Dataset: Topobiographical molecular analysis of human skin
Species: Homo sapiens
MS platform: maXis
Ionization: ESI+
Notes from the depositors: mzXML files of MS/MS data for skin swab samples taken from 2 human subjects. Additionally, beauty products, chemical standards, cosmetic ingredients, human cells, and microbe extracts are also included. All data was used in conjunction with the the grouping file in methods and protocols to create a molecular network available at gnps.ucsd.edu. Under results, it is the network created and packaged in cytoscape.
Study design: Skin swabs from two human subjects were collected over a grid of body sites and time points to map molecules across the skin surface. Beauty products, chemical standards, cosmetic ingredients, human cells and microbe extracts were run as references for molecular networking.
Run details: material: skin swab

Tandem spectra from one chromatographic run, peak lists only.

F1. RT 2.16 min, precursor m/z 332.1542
{"peaks": [[102.0907,65],[105.0353,261],[122.0376,49],[137.0596,96],[138.0639,49],[148.9880,58],[149.0598,999],[150.0640,154],[151.0629,56],[167.0688,89],[168.0545,68],[191.1139,44],[241.1133,54],[248.0346,49],[280.9288,47],[303.1166,44],[313.1274,49],[324.2257,47]]}

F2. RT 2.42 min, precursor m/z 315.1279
{"peaks": [[105.0330,319],[106.0333,133],[120.0786,91],[133.0683,91],[139.9979,84],[143.9923,87],[149.0596,999],[150.0615,140],[151.0726,91],[199.0950,80],[227.0488,84],[269.0435,84],[271.0169,80],[280.0762,95],[280.1494,80],[285.0292,91],[293.0844,91],[295.1883,103]]}

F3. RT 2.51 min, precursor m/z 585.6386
{"peaks": [[129.1025,194],[163.0710,106],[241.9783,106],[245.2056,101],[253.1584,123],[328.0819,106],[337.1016,229],[365.1338,114],[373.2199,101],[413.2411,132],[443.0927,106],[447.2415,119],[458.2279,106],[502.7841,114],[530.7912,119],[568.5352,101],[581.7224,128],[585.6360,999]]}

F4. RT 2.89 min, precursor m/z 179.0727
{"peaks": [[91.0557,42],[105.0691,48],[107.0696,266],[121.0698,40],[121.1004,42],[130.0354,38],[133.0708,40],[147.0431,38],[149.0583,44],[161.0593,42],[162.0722,44],[163.1331,999],[164.1378,78],[166.0628,48],[169.0637,40],[170.0786,44],[177.0915,53],[179.0699,139]]}

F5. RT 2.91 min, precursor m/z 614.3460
{"peaks": [[109.0373,175],[181.0485,275],[203.0844,198],[208.1621,175],[245.0686,252],[275.1238,191],[285.1433,183],[337.0923,282],[353.1923,198],[355.1492,183],[359.1547,175],[433.3287,191],[445.6914,183],[514.7175,206],[517.1020,206],[519.1204,183],[551.2731,198],[614.3433,999]]}

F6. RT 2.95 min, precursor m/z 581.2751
{"peaks": [[236.0765,91],[265.1443,174],[267.1576,999],[268.1580,206],[274.9589,103],[285.1340,186],[321.1293,151],[337.1616,95],[357.2017,99],[381.6793,103],[395.1900,91],[434.2811,95],[451.1267,99],[486.1259,103],[507.4941,95],[561.5344,91],[561.7512,91],[563.0431,99]]}

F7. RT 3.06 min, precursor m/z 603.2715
{"peaks": [[209.0479,184],[222.1265,46],[227.0592,400],[228.0668,52],[245.0694,205],[246.0771,99],[263.0766,278],[337.1047,66],[365.1369,62],[382.1341,50],[395.8980,48],[413.2642,70],[415.1631,999],[416.1668,184],[433.1660,77],[554.0262,50],[571.2062,52],[601.1649,48]]}

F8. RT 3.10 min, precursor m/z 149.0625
{"peaks": [[105.0326,314],[105.0712,43],[106.0371,43],[119.0829,37],[130.0023,62],[134.9696,39],[140.0073,43],[149.0602,999]]}

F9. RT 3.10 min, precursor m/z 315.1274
{"peaks": [[105.0320,207],[106.0374,65],[107.0481,220],[122.0695,76],[133.0654,128],[146.0707,65],[147.0828,94],[149.0601,999],[150.0651,68],[151.0383,97],[153.0708,81],[161.1269,68],[187.1061,118],[228.0595,68],[250.1558,81],[253.0699,71],[273.0599,71],[284.1135,78]]}

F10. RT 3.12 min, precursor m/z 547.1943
{"peaks": [[140.0473,63],[153.0536,61],[181.0506,73],[201.1313,57],[233.0786,250],[273.0698,52],[335.1785,73],[337.1057,999],[338.1062,216],[338.1554,59],[339.1093,160],[348.1808,52],[409.2241,71],[440.7438,55],[483.5387,50],[508.9870,65],[540.3065,52],[545.2849,63]]}

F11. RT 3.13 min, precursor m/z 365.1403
{"peaks": [[94.0413,55],[149.0995,57],[181.1005,53],[215.1852,46],[233.0830,42],[233.1194,42],[260.1241,48],[268.1375,48],[274.1813,44],[278.9758,42],[283.0988,42],[283.1390,50],[309.2147,61],[326.2316,46],[327.2360,44],[362.1033,46],[363.1833,65],[365.1352,999]]}

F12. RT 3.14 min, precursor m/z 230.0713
{"peaks": [[94.9265,47],[99.0420,43],[105.0334,421],[106.0385,108],[148.8811,43],[149.0145,45],[149.0591,999],[150.0616,236],[178.0551,47],[194.0633,47],[197.0075,62],[210.9913,45],[211.0607,49],[211.0968,474],[212.0978,113],[212.1510,55],[219.0817,45],[230.0680,308]]}

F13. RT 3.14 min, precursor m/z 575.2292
{"peaks": [[149.0534,56],[215.0219,56],[220.0009,56],[233.0766,100],[295.0720,66],[315.1357,112],[337.1074,63],[362.1071,56],[365.1351,999],[366.1392,262],[367.1429,95],[367.1947,87],[381.0428,78],[461.1649,68],[491.9427,61],[502.2224,58],[524.5477,63],[573.5128,78]]}

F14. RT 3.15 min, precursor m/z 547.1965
{"peaks": [[105.9882,52],[125.0307,43],[163.1039,43],[181.0489,156],[219.1494,55],[233.0770,108],[239.1535,46],[249.0499,46],[335.1586,52],[337.1036,999],[338.1068,138],[339.1146,50],[340.0920,41],[458.1809,48],[481.6515,41],[505.2951,41],[509.5069,45],[527.0140,91]]}

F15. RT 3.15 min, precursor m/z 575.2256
{"peaks": [[123.0136,80],[149.0533,112],[163.0760,80],[173.0918,82],[181.0095,71],[201.1283,68],[233.0761,156],[337.1017,100],[363.0276,80],[365.1342,999],[366.1407,192],[426.0829,77],[448.1374,74],[486.1345,85],[505.0468,74],[573.2080,74],[573.5222,94],[573.7031,80]]}

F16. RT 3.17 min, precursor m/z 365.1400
{"peaks": [[109.0269,40],[116.1182,42],[124.0722,44],[159.0773,42],[164.0780,47],[165.0915,40],[201.1003,42],[204.0773,42],[223.0995,42],[229.1296,44],[258.0896,82],[267.0798,44],[269.0794,42],[282.1096,44],[287.0670,44],[292.1966,46],[309.2166,70],[365.1346,999]]}

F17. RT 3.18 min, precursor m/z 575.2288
{"peaks": [[175.0383,52],[233.0803,109],[235.1000,57],[261.1089,59],[285.0560,71],[294.0825,52],[297.2209,52],[312.2308,50],[313.0358,54],[332.1279,50],[338.1188,57],[365.1359,999],[366.1382,255],[366.2164,54],[381.0420,87],[415.6658,52],[421.1521,54],[472.1431,61]]}

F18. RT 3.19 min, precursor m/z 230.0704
{"peaks": [[105.0346,415],[106.0377,116],[145.0177,53],[149.0599,999],[150.0652,222],[151.0686,53],[160.9948,133],[169.1517,51],[178.9993,94],[192.1129,51],[194.1271,72],[198.9407,60],[209.0622,77],[211.0952,596],[212.0993,280],[215.0337,55],[219.0819,70],[230.0708,490]]}

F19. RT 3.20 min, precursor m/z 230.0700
{"peaks": [[105.0328,232],[106.0367,109],[122.0387,47],[149.0596,999],[150.0639,290],[155.0797,58],[160.9907,78],[181.9498,53],[186.9541,76],[193.1173,74],[197.0140,76],[202.0431,49],[211.0958,535],[211.1677,62],[212.0987,117],[215.0181,72],[219.0787,49],[230.0714,347]]}

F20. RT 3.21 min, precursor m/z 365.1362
{"peaks": [[95.0486,33],[131.0486,48],[137.0620,51],[147.0769,32],[149.0254,36],[194.1216,36],[211.0608,30],[220.0836,39],[223.1292,30],[231.1203,33],[244.0302,33],[252.2055,61],[265.2318,36],[313.2082,30],[326.2261,62],[347.2057,36],[363.1681,57],[365.1353,999]]}

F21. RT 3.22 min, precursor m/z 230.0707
{"peaks": [[105.0336,383],[149.0600,999],[150.0639,348],[151.0643,72],[160.9922,54],[177.0353,35],[179.0004,49],[186.9561,51],[197.0158,72],[198.1311,35],[204.9674,49],[211.0959,977],[212.1000,211],[213.1100,54],[215.0281,41],[218.0649,34],[228.2278,34],[230.0700,449]]}

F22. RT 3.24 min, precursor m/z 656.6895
{"peaks": [[110.0716,105],[126.0511,94],[181.0476,207],[186.1264,137],[217.0793,101],[233.0766,195],[325.1032,125],[343.1052,300],[344.1080,98],[422.1565,113],[443.1180,98],[594.3059,117],[605.3156,101],[613.5419,101],[635.1218,109],[651.6176,105],[654.8393,101],[656.6902,999]]}

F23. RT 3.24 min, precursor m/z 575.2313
{"peaks": [[111.0458,44],[197.0076,48],[214.1454,48],[233.0775,169],[259.0223,46],[267.0514,62],[286.1514,50],[363.1273,54],[365.1363,999],[366.1401,340],[367.1466,54],[379.2478,46],[381.0494,113],[452.6780,46],[459.1308,46],[511.2951,52],[563.3358,54],[567.3210,83]]}

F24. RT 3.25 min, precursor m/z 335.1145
{"peaks": [[105.0343,320],[115.0559,269],[125.0575,282],[149.0594,999],[150.0628,692],[151.0652,346],[160.0762,282],[167.0739,307],[184.0719,269],[208.1707,269],[230.0708,307],[231.0690,384],[280.9854,295],[283.0722,269],[316.1284,474],[332.2076,359],[333.2013,282],[333.2267,307]]}

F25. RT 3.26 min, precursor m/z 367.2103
{"peaks": [[116.0754,35],[163.1091,33],[177.0473,35],[199.1006,38],[219.1495,35],[227.0667,33],[233.0862,38],[234.1589,33],[239.9783,35],[243.0956,41],[251.0402,36],[251.1286,58],[260.1627,35],[263.0634,39],[309.1678,45],[365.1373,999],[365.1919,162],[367.2086,270]]}

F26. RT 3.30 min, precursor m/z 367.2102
{"peaks": [[93.0644,31],[127.1114,35],[161.0991,28],[176.0393,28],[205.1068,31],[251.1229,96],[252.1380,32],[253.0761,31],[290.2829,31],[291.1609,37],[292.1694,28],[306.1789,37],[309.1702,45],[310.1683,31],[336.1911,37],[365.1355,999],[365.1958,40],[367.2097,321]]}

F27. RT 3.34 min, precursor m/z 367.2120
{"peaks": [[110.0694,34],[161.0914,43],[186.0787,42],[204.9870,34],[225.1042,37],[243.1064,36],[248.1658,39],[251.1205,81],[267.1590,37],[275.1994,37],[291.1550,48],[293.1263,54],[309.1718,51],[310.1611,56],[343.1420,42],[365.1358,999],[365.1973,161],[367.2083,189]]}

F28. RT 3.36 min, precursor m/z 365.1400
{"peaks": [[110.0735,35],[137.0610,35],[143.0728,34],[167.0300,37],[183.0455,32],[191.0614,37],[211.0722,37],[228.0203,32],[247.0958,42],[251.1266,35],[251.1723,32],[267.1129,34],[291.1995,63],[309.1570,63],[309.2059,41],[329.1954,45],[363.1753,53],[365.1355,999]]}

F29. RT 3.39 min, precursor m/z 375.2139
{"peaks": [[90.9096,67],[94.0374,70],[116.9681,67],[128.0613,70],[155.0177,67],[165.0036,67],[181.0496,67],[214.1073,67],[235.0889,223],[242.1754,999],[243.1768,340],[244.1953,91],[245.1525,67],[285.1330,88],[305.6953,79],[313.2079,67],[329.1521,67],[341.2142,67]]}

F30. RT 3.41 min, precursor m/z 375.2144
{"peaks": [[134.1070,36],[138.0334,35],[140.1131,33],[149.0606,47],[149.0995,35],[156.1014,33],[179.0727,33],[182.0743,35],[196.0742,32],[200.0920,33],[235.0884,59],[235.1334,53],[242.1750,999],[243.1774,130],[331.6966,36],[343.0980,33],[372.2793,33],[373.2228,56]]}

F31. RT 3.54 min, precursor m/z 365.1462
{"peaks": [[95.1300,490],[105.0365,472],[149.1408,509],[161.1016,436],[179.0062,381],[199.1454,400],[205.0811,454],[207.1391,418],[208.1017,436],[213.0817,418],[243.0961,400],[305.1320,400],[307.1473,418],[312.1919,400],[319.0657,400],[324.1860,509],[355.1003,636],[363.1884,999]]}

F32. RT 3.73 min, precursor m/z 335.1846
{"peaks": [[104.9326,159],[120.0788,106],[125.0997,126],[139.0373,152],[148.0114,199],[149.0587,457],[150.0627,701],[195.0950,126],[247.0927,126],[254.0702,126],[254.1875,139],[257.2492,152],[271.1182,212],[280.1925,139],[286.0672,146],[298.1641,152],[326.1722,139],[335.1832,999]]}

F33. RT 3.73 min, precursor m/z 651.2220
{"peaks": [[138.1011,79],[166.0883,73],[251.0684,76],[299.1777,85],[309.1361,82],[335.1890,152],[337.1042,999],[338.1074,270],[339.1104,76],[365.1351,97],[377.1557,82],[405.2570,88],[417.1707,82],[435.2385,85],[437.1611,79],[493.0326,79],[548.1215,82],[640.4237,85]]}

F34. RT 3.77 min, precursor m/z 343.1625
{"peaks": [[105.0343,328],[106.0384,141],[123.0775,77],[138.0473,74],[163.0750,999],[164.0782,144],[211.1668,116],[223.0785,77],[238.0938,83],[239.0888,80],[242.0276,89],[269.1509,77],[281.1351,89],[293.2105,362],[311.2271,224],[323.1914,77],[325.2069,120],[341.2001,80]]}

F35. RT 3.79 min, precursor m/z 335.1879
{"peaks": [[105.0385,258],[106.0393,236],[107.0717,225],[120.9909,236],[131.0871,225],[137.0586,292],[149.0614,999],[152.1030,292],[181.1245,247],[185.1334,247],[217.0264,270],[217.1172,236],[256.2583,236],[284.9248,258],[285.1195,292],[303.2009,258],[305.0837,314],[333.1597,359]]}

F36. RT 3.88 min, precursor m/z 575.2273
{"peaks": [[114.0981,88],[131.0075,76],[207.1161,79],[209.1728,73],[248.1407,67],[261.1071,225],[262.1157,73],[282.1962,76],[293.1385,103],[319.1970,109],[323.0592,70],[334.1852,79],[337.1039,999],[338.1070,203],[365.1312,82],[393.2002,70],[546.5398,70],[573.3173,79]]}

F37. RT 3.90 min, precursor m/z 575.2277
{"peaks": [[103.0571,62],[109.0995,62],[115.1048,62],[137.0587,70],[193.0591,70],[199.0499,62],[203.0588,70],[205.0753,68],[222.0493,70],[261.1079,205],[327.1496,78],[337.1038,999],[338.1057,169],[339.1049,91],[358.9472,78],[365.1358,237],[390.2292,68],[565.8344,75]]}

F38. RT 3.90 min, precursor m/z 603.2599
{"peaks": [[91.0537,100],[117.0671,96],[124.0832,85],[129.0667,89],[150.0697,89],[177.1515,92],[261.1088,189],[262.1136,192],[356.1275,96],[357.1038,89],[365.1366,999],[366.1410,429],[367.1402,170],[427.2574,89],[480.2735,92],[503.1852,115],[570.4694,92],[594.2860,100]]}

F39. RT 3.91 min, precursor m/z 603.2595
{"peaks": [[121.0610,90],[164.0651,90],[197.0828,93],[227.1063,86],[243.1580,86],[247.9403,86],[261.1063,121],[262.1046,121],[289.1490,97],[299.1364,93],[299.1983,107],[308.9857,86],[346.1355,104],[365.1331,999],[366.1367,111],[367.1494,100],[381.1238,90],[556.3118,97]]}

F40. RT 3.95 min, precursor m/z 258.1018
{"peaks": [[105.0341,515],[106.0377,51],[113.0598,27],[148.0597,30],[163.0755,999],[163.1071,31],[164.0782,209],[165.0784,37],[179.0034,63],[219.0316,34],[223.2388,31],[229.0602,38],[238.2226,31],[239.1282,448],[240.1296,94],[241.1325,42],[243.1537,32],[258.1006,273]]}

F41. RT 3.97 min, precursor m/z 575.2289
{"peaks": [[97.0654,40],[129.1074,42],[149.0606,44],[193.0232,44],[249.0844,45],[261.1097,220],[262.1122,76],[263.1157,62],[289.1219,40],[296.1453,42],[335.2256,50],[337.1043,999],[338.1085,284],[339.1136,61],[340.0703,64],[358.0810,103],[379.2242,44],[441.2487,42]]}

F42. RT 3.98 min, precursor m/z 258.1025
{"peaks": [[105.0341,271],[106.0365,50],[117.0917,11],[121.0982,11],[160.9907,19],[163.0755,999],[164.0792,99],[165.0798,15],[179.0002,30],[197.0144,19],[215.0216,19],[239.1271,334],[240.1324,91],[241.1350,17],[258.1011,350]]}

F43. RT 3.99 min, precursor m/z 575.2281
{"peaks": [[227.1684,72],[245.0591,52],[261.1092,273],[262.1145,63],[291.1302,43],[332.1131,43],[336.1813,66],[337.1046,999],[338.1101,240],[339.1096,79],[340.0723,54],[358.0811,54],[365.1445,54],[369.1517,48],[431.1210,43],[455.2321,43],[498.5175,56],[503.3502,47]]}

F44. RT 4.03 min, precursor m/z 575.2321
{"peaks": [[160.9904,104],[197.0213,50],[206.0844,48],[261.1078,701],[261.1510,61],[262.1125,133],[322.7767,54],[337.1042,999],[337.2012,57],[338.1058,244],[338.1935,48],[339.1046,67],[358.0784,144],[405.2365,63],[454.1526,50],[515.1932,74],[562.6791,61],[573.2841,70]]}

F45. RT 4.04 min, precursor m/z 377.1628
{"peaks": [[112.9895,33],[123.1149,33],[149.1381,39],[160.9929,47],[179.0010,95],[197.0789,72],[209.1382,37],[242.1751,79],[256.0863,35],[258.1007,999],[259.1023,92],[260.0899,36],[277.0738,35],[295.0860,197],[295.1877,55],[302.1698,37],[324.1855,39],[357.2373,40]]}

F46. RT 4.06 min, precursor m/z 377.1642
{"peaks": [[105.0345,42],[160.9921,66],[179.0037,37],[191.0603,43],[197.0135,72],[197.0857,56],[215.0260,33],[242.1771,57],[258.1010,999],[260.0997,26],[277.0725,112],[278.0811,31],[295.0854,84],[313.0966,36],[318.0823,27],[319.0602,34],[334.0493,30],[374.6958,26]]}

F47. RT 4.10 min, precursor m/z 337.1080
{"peaks": [[130.0669,36],[197.0101,55],[199.1171,46],[236.1556,39],[253.0125,34],[273.1449,34],[273.1778,53],[286.1442,36],[299.1671,39],[313.2043,37],[331.2112,34],[335.1245,23],[335.2164,107],[337.1043,999]]}

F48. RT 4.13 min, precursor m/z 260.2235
{"peaks": [[88.0770,325],[91.0537,244],[105.0710,302],[106.0858,476],[133.1002,232],[139.0664,232],[145.1037,267],[183.0991,232],[199.1716,999],[201.1791,279],[226.0967,232],[226.1236,267],[227.1083,244],[241.1622,267],[243.0834,476],[245.1648,256],[245.2239,267],[260.2239,802]]}

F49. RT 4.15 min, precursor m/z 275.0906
{"peaks": [[97.9862,42],[105.0690,48],[113.0999,64],[133.1003,92],[139.1498,44],[145.1013,46],[147.1177,55],[151.0039,44],[212.1306,44],[217.0352,44],[227.1803,53],[231.1835,48],[235.0631,53],[240.1475,50],[241.2024,44],[258.0821,59],[273.1770,90],[275.0883,999]]}

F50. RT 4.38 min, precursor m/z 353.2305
{"peaks": [[91.0575,68],[109.1015,60],[159.1065,66],[163.0734,66],[179.0034,66],[183.1019,63],[184.1311,71],[198.0506,63],[242.1080,57],[271.0559,55],[275.0444,55],[287.1104,68],[301.1859,55],[309.0940,60],[333.1864,88],[351.1761,96],[351.2141,320],[353.2299,999]]}

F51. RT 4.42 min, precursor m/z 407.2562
{"peaks": [[111.1169,111],[117.0714,94],[121.0369,143],[139.0537,98],[149.0557,94],[217.1378,160],[245.1369,164],[256.0611,98],[295.1914,106],[307.1222,119],[338.1112,98],[346.1133,98],[372.2408,147],[387.2461,184],[390.1428,94],[396.1587,102],[405.2639,147],[407.2510,999]]}

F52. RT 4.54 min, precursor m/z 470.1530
{"peaks": [[103.0470,49],[147.0429,54],[159.0839,54],[193.0701,51],[201.1254,67],[215.1325,57],[261.1142,118],[262.1099,87],[263.0954,64],[274.8037,57],[340.1725,54],[386.2293,54],[433.2537,62],[450.2947,51],[455.2955,51],[467.2562,57],[468.2451,69],[470.1485,999]]}

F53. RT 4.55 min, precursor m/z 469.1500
{"peaks": [[109.0641,45],[133.1071,45],[149.0217,35],[160.9955,43],[181.0869,38],[233.1132,38],[253.0442,40],[282.1059,35],[316.9452,37],[334.0324,38],[366.0827,45],[381.2517,50],[382.2539,42],[433.3115,37],[449.2953,37],[466.2514,58],[467.2401,42],[469.1473,999]]}

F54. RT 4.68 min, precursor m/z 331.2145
{"peaks": [[99.0815,34],[105.0336,167],[107.0855,35],[123.0786,31],[125.0985,64],[143.1107,63],[149.0154,38],[149.0596,999],[150.0633,120],[171.1022,182],[177.1594,33],[189.1132,127],[261.1812,39],[275.2092,33],[279.1960,46],[295.2233,55],[311.2404,51],[313.1998,34]]}

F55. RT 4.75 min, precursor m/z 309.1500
{"peaks": [[107.0491,220],[133.0675,260],[137.0590,174],[149.0583,135],[157.0666,83],[161.0596,159],[162.0679,154],[178.0770,86],[185.0969,105],[207.0804,81],[229.0881,91],[235.0703,98],[249.1271,86],[255.1015,105],[267.0982,137],[291.2026,88],[307.1490,91],[309.1511,999]]}

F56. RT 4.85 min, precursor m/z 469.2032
{"peaks": [[105.0712,142],[128.0501,78],[131.0872,81],[153.0967,74],[173.1390,74],[195.0950,74],[227.1296,74],[249.1661,78],[252.1692,87],[261.1118,81],[262.1129,100],[327.1481,81],[409.1815,158],[436.2472,81],[436.2874,81],[437.0823,74],[457.2411,81],[469.2053,999]]}

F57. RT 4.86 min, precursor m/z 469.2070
{"peaks": [[105.0713,44],[125.0641,35],[147.1178,45],[157.1016,31],[173.1206,31],[213.1049,32],[237.0979,32],[261.1080,75],[294.2051,35],[295.1539,46],[333.1938,34],[349.1621,53],[409.1802,101],[430.1557,41],[435.2762,94],[453.2786,32],[467.2413,32],[469.2059,999]]}

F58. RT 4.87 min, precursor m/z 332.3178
{"peaks": [[102.0906,71],[105.0335,434],[106.0399,74],[121.0654,68],[127.9466,78],[135.1174,62],[149.0596,999],[149.9261,62],[150.0622,174],[173.1154,65],[174.9961,74],[192.0576,74],[279.2335,87],[280.1493,87],[303.1284,68],[303.1803,84],[312.2938,65],[332.3165,350]]}

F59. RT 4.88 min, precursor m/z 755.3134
{"peaks": [[173.0943,76],[187.0999,76],[190.0869,76],[193.1060,99],[195.1156,139],[196.1209,79],[207.1171,92],[209.1642,92],[212.1219,86],[227.0874,76],[295.9604,82],[337.1051,125],[365.1373,115],[395.2094,92],[403.4815,79],[579.3456,79],[712.8553,79],[755.3076,999]]}

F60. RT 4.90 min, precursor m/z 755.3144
{"peaks": [[95.0474,71],[105.0711,130],[122.0671,80],[131.0824,71],[179.0646,80],[195.1151,106],[224.1101,83],[337.0982,89],[341.0789,86],[365.1344,121],[372.2944,77],[395.1865,121],[463.2335,83],[515.2252,86],[632.4881,80],[711.9451,121],[753.2910,95],[755.3055,999]]}
